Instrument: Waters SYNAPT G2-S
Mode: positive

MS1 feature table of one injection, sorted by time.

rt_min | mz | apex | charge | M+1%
2.15 | 139.039 | 1.4e3 | - | -
2.21 | 379.099 | 3.0e3 | - | -
2.21 | 189.054 | 2.8e3 | - | -
2.21 | 153.091 | 2.1e3 | - | -
2.21 | 343.137 | 1.4e3 | - | -
2.21 | 214.107 | 1.4e3 | - | -
2.29 | 221.117 | 1.4e3 | - | -
2.35 | 371.131 | 2.8e3 | - | -
2.43 | 179.107 | 3.7e3 | - | -
2.43 | 132.103 | 3.5e3 | - | -
2.43 | 331.130 | 3.0e3 | - | -
2.43 | 233.154 | 2.9e3 | - | -
2.43 | 443.188 | 2.1e3 | - | -
2.43 | 443.153 | 1.9e3 | - | -
2.49 | 203.070 | 3.7e3 | - | -
2.49 | 469.203 | 3.6e3 | - | -
2.49 | 255.122 | 3.0e3 | - | -
2.49 | 161.133 | 1.8e3 | - | -
2.49 | 251.090 | 1.7e3 | - | -
2.49 | 123.117 | 1.7e3 | - | -
2.49 | 292.119 | 1.6e3 | - | -
2.49 | 219.174 | 1.5e3 | - | -
2.57 | 193.086 | 3.4e3 | - | -
2.57 | 415.157 | 3.0e3 | - | -
2.57 | 161.060 | 2.6e3 | - | -
2.57 | 471.182 | 2.5e3 | - | -
2.57 | 209.154 | 1.4e3 | - | -
2.57 | 453.172 | 1.3e3 | - | -
2.57 | 485.200 | 1.1e3 | - | -
2.63 | 235.095 | 2.2e3 | - | -
2.63 | 399.164 | 2.0e3 | - | -
2.63 | 215.107 | 1.9e3 | - | -
2.63 | 109.102 | 1.8e3 | - | -
2.63 | 237.149 | 1.5e3 | - | -
2.63 | 279.096 | 1.5e3 | - | -
2.63 | 370.129 | 8.9e2 | - | -
2.69 | 175.112 | 2.6e3 | - | -
2.69 | 201.164 | 2.5e3 | - | -
2.69 | 205.085 | 2.5e3 | - | -
2.69 | 238.107 | 1.5e3 | - | -
2.69 | 175.075 | 1.1e3 | - | -
2.77 | 217.123 | 2.6e3 | - | -
2.77 | 199.148 | 2.4e3 | - | -
2.77 | 206.081 | 1.4e3 | - | -
2.77 | 431.187 | 1.2e3 | - | -
2.77 | 245.117 | 9.4e2 | - | -
2.83 | 421.147 | 2.9e3 | - | -
2.83 | 280.116 | 1.8e3 | - | -
2.83 | 237.110 | 1.8e3 | - | -
2.83 | 297.130 | 1.2e3 | - | -
2.91 | 111.081 | 3.5e3 | - | -
2.91 | 263.127 | 2.1e3 | - | -
2.91 | 325.162 | 1.9e3 | - | -
2.91 | 187.148 | 6.4e2 | - | -
2.97 | 128.063 | 3.5e3 | - | -
2.97 | 153.069 | 3.4e3 | - | -
2.97 | 182.082 | 2.0e3 | - | -
2.97 | 454.212 | 1.1e3 | - | -
3.05 | 372.237 | 3.3e3 | - | -
3.05 | 311.183 | 2.6e3 | - | -
3.05 | 339.141 | 2.3e3 | - | -
3.05 | 307.151 | 2.0e3 | - | -
3.05 | 281.098 | 1.9e3 | - | -
3.05 | 332.152 | 1.8e3 | - | -
3.05 | 339.177 | 1.5e3 | - | -
3.05 | 245.154 | 7.9e2 | - | -
3.05 | 327.177 | 7.6e2 | - | -
3.05 | 369.187 | 7.5e2 | - | -
3.11 | 171.080 | 2.7e3 | - | -
3.11 | 411.163 | 2.1e3 | - | -
3.11 | 379.173 | 7.6e2 | - | -
3.17 | 479.128 | 2.5e3 | - | -
3.17 | 297.168 | 2.2e3 | - | -
3.17 | 423.103 | 5.6e2 | - | -
3.25 | 249.148 | 3.6e3 | - | -
3.25 | 173.132 | 3.3e3 | - | -
3.25 | 147.117 | 3.3e3 | - | -
3.25 | 173.096 | 3.2e3 | - | -
3.25 | 465.170 | 3.1e3 | - | -
3.25 | 143.086 | 2.7e3 | - | -
3.25 | 129.069 | 2.4e3 | - | -
3.25 | 157.101 | 2.1e3 | - | -
3.25 | 149.059 | 2.0e3 | - | -
3.25 | 135.044 | 1.6e3 | - | -
3.25 | 221.154 | 1.6e3 | - | -
3.25 | 288.126 | 1.5e3 | - | -
3.25 | 181.122 | 1.5e3 | - | -
3.25 | 185.132 | 1.5e3 | - | -
3.25 | 155.086 | 1.4e3 | - | -
3.25 | 341.156 | 1.3e3 | - | -
3.25 | 144.081 | 1.3e3 | - | -
3.25 | 159.081 | 1.3e3 | - | -
3.25 | 279.118 | 8.9e2 | - | -
3.25 | 217.105 | 7.8e2 | - | -
3.31 | 231.100 | 3.5e3 | - | -
3.31 | 372.237 | 3.4e3 | - | -
3.31 | 253.142 | 3.1e3 | - | -
3.31 | 165.055 | 3.1e3 | - | -
3.31 | 111.081 | 2.9e3 | - | -
3.31 | 273.167 | 2.8e3 | - | -
